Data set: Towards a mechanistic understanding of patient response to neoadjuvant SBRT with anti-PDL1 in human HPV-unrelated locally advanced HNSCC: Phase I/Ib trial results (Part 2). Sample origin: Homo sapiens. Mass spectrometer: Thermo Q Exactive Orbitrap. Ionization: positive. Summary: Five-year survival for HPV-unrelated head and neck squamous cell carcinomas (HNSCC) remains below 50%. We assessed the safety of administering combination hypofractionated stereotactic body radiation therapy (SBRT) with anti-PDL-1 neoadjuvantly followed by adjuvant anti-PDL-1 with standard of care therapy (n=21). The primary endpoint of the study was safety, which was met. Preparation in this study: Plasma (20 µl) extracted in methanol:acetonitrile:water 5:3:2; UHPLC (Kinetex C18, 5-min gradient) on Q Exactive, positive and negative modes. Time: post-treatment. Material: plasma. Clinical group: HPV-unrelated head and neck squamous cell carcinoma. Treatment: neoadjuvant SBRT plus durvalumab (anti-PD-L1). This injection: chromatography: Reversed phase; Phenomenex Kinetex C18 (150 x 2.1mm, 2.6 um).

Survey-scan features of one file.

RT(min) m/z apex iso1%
0.03 129.091 2.3e4 -
0.03 161.128 2.2e4 -
0.04 133.530 3.0e4 -
0.06 99.014 6.0e4 -
0.06 223.096 2.6e4 -
0.06 69.994 2.1e4 -
0.07 171.138 2.4e4 -
0.08 177.956 3.0e4 -
0.08 383.983 2.5e4 -
0.08 137.079 2.5e4 -
0.08 173.117 2.1e4 -
0.09 225.075 2.9e4 -
0.09 290.978 2.6e4 -
0.09 84.960 2.3e4 -
0.11 99.092 2.6e4 -
0.11 112.076 2.2e4 -
0.12 174.112 2.8e4 -
0.12 125.060 2.6e4 -
0.12 212.944 2.5e4 -
0.12 129.139 2.5e4 -
0.12 114.066 2.5e4 -
0.12 119.014 2.3e4 -
0.13 88.023 2.7e4 -
0.14 166.004 2.6e4 -
0.14 183.138 2.3e4 -
0.14 182.947 2.1e4 -
0.14 117.965 2.2e4 -
0.15 132.531 1.9e5 -
0.15 99.014 6.2e4 -
0.15 153.949 2.9e4 -
0.15 156.997 2.8e4 -
0.15 223.096 2.5e4 -
0.15 95.044 2.3e4 -
0.15 131.534 4.7e5 -
0.15 195.962 2.7e4 -
0.15 94.065 2.7e4 -
0.15 168.123 2.5e4 -
0.15 296.863 2.4e4 -
0.15 237.020 2.4e4 -
0.15 124.097 2.4e4 -
0.15 135.117 2.2e4 -
0.15 173.030 2.1e4 -
0.15 321.884 2.0e4 -
0.17 197.117 2.0e4 -
0.18 73.065 2.9e4 -
0.18 243.070 2.1e4 -
0.20 96.515 2.6e4 -
0.20 293.884 2.8e4 -
0.20 72.937 2.2e4 -
0.20 107.019 2.1e4 -
0.22 101.011 3.9e4 -
0.22 234.133 3.6e4 -
0.22 95.044 2.9e4 -
0.22 129.054 2.4e4 -
0.22 81.017 2.0e4 -
0.22 201.991 2.0e4 -
0.22 142.962 1.9e4 -
0.22 85.028 2.7e4 -
0.22 241.216 2.5e4 -
0.22 88.004 2.3e4 -
0.22 97.065 2.2e4 -
0.23 153.938 2.2e4 -
0.23 102.536 3.0e4 -
0.23 305.919 2.5e4 -
0.23 173.984 2.2e4 -
0.24 123.117 2.7e4 -
0.24 117.965 2.5e4 -
0.25 326.937 2.7e4 -
0.25 126.091 2.4e4 -
0.25 115.039 2.2e4 -
0.25 84.960 2.0e4 -
0.26 69.994 2.0e4 -
0.26 99.014 6.7e4 -
0.26 112.076 2.9e4 -
0.26 208.039 2.5e4 -
0.26 170.949 2.3e4 -
0.26 146.961 2.1e4 -
0.27 167.963 2.6e4 -
0.27 135.117 2.3e4 -
0.27 332.977 2.1e4 -
0.27 129.979 2.0e4 -
0.28 235.169 2.7e4 -
0.28 185.154 2.4e4 -
0.28 171.138 2.2e4 -
0.28 155.990 3.3e4 -
0.28 126.955 3.1e4 -
0.28 225.075 2.8e4 -
0.28 215.010 2.8e4 -
0.28 296.863 2.7e4 -
0.28 128.971 2.4e4 -
0.28 311.895 2.3e4 -
0.29 281.922 3.7e4 -
0.29 330.915 3.6e4 -
0.29 126.055 3.3e4 -
0.29 115.095 3.2e4 -
0.29 383.982 3.0e4 -
0.29 157.097 3.0e4 -
0.29 138.055 3.0e4 -
0.29 113.107 2.9e4 -
0.29 122.096 2.8e4 -
